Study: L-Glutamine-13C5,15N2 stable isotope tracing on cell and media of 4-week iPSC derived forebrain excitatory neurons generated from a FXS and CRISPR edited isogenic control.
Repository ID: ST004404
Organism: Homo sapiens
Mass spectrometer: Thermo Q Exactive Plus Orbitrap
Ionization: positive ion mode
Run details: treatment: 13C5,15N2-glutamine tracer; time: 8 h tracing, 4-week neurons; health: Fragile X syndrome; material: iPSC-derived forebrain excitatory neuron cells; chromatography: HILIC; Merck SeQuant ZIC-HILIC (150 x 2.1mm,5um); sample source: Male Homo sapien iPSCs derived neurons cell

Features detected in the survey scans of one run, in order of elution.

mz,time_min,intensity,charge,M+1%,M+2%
280.169,6.43,1.5e5,-,-,-
313.176,6.43,9.3e4,-,-,-
70.066,6.46,6.1e5,-,-,-
222.109,6.46,3.5e5,-,-,-
245.057,6.46,2.2e5,-,-,-
418.177,6.46,1.3e5,-,-,-
203.077,6.46,9.4e4,-,-,-
308.134,6.46,8.4e4,-,-,-
118.100,6.48,3.7e5,-,-,-
72.076,6.48,1.6e5,-,-,-
263.135,6.48,1.6e5,-,-,-
278.248,6.48,1.2e5,-,-,-
254.058,6.48,9.4e4,-,-,-
597.111,6.51,1.3e5,-,-,-
134.071,6.51,1.2e5,-,-,-
221.074,6.51,1.1e5,-,-,-
188.092,6.51,9.3e4,-,-,-
194.102,6.53,1.0e6,-,-,-
575.130,6.53,5.9e5,1,35,-
160.035,6.53,3.2e5,-,-,-
371.148,6.53,2.5e5,-,-,-
136.022,6.53,2.2e5,-,-,-
515.238,6.53,1.6e5,-,-,-
383.217,6.53,9.0e4,-,-,-
293.184,6.55,3.2e5,-,-,-
397.144,6.55,2.5e5,-,-,-
172.133,6.55,2.4e5,-,-,-
293.193,6.55,1.6e5,-,-,-
128.954,6.55,1.5e5,-,-,-
126.092,6.55,1.2e5,-,-,-
166.064,6.55,1.1e5,-,-,-
177.113,6.55,1.0e5,-,-,-
388.342,6.55,9.1e4,-,-,-
354.169,6.58,1.0e6,1,15,-
101.071,6.58,4.3e5,-,-,-
116.111,6.58,3.5e5,-,-,-
116.060,6.58,2.8e5,-,-,-
122.085,6.58,2.1e5,-,-,-
123.092,6.58,1.8e5,-,-,-
138.053,6.58,1.6e5,-,-,-
124.041,6.58,1.4e5,-,-,-
222.043,6.58,1.3e5,-,-,-
142.134,6.58,8.8e4,-,-,-
514.279,6.60,5.4e5,1,21,-
116.065,6.60,5.0e5,-,-,-
116.078,6.60,4.3e5,-,-,-
116.083,6.60,4.1e5,-,-,-
141.102,6.60,3.7e5,-,-,-
137.082,6.60,3.2e5,-,-,-
89.080,6.60,3.2e5,-,-,-
121.076,6.60,2.9e5,-,-,-
315.152,6.60,2.7e5,-,-,-
153.102,6.60,2.4e5,-,-,-
123.067,6.60,1.7e5,-,-,-
135.092,6.60,1.5e5,-,-,-
194.048,6.60,1.2e5,-,-,-
185.092,6.60,1.1e5,-,-,-
279.093,6.60,1.1e5,-,-,-
124.076,6.60,9.0e4,-,-,-
268.104,6.60,8.2e4,-,-,-
125.071,6.62,9.5e5,-,-,-
98.072,6.62,9.4e5,-,-,-
74.079,6.62,7.0e5,-,-,-
139.087,6.62,3.0e5,-,-,-
179.064,6.62,2.1e5,-,-,-
163.098,6.62,1.8e5,-,-,-
82.066,6.62,1.6e5,-,-,-
138.103,6.62,1.3e5,-,-,-
73.292,6.62,1.3e5,-,-,-
108.069,6.62,1.2e5,-,-,-
201.160,6.62,1.1e5,-,-,-
113.071,6.65,9.9e5,-,-,-
337.179,6.65,7.6e5,1,21,-
107.061,6.65,7.1e5,-,-,-
73.077,6.65,6.5e5,-,-,-
388.098,6.65,6.0e5,1,22,-
109.076,6.65,5.3e5,-,-,-
182.071,6.65,4.0e5,-,-,-
126.066,6.65,3.3e5,-,-,-
120.084,6.65,3.0e5,-,-,-
141.066,6.65,2.9e5,-,-,-
154.134,6.65,1.6e5,-,-,-
148.087,6.65,1.6e5,-,-,-
133.076,6.65,1.4e5,-,-,-
582.233,6.65,1.3e5,-,-,-
481.166,6.65,8.3e4,-,-,-
604.214,6.67,3.9e5,-,-,-
142.086,6.67,2.3e5,-,-,-
151.087,6.67,1.8e5,-,-,-
587.224,6.67,1.5e5,-,-,-
88.078,6.67,1.3e5,-,-,-
71.062,6.67,1.1e5,-,-,-
193.108,6.67,1.0e5,-,-,-
132.066,6.67,9.7e4,-,-,-
577.204,6.70,5.6e5,1,26,-
198.076,6.70,2.0e5,-,-,-
175.119,6.70,1.9e5,-,-,-
216.232,6.70,1.9e5,-,-,-
156.138,6.70,1.8e5,-,-,-
186.124,6.70,1.6e5,-,-,-
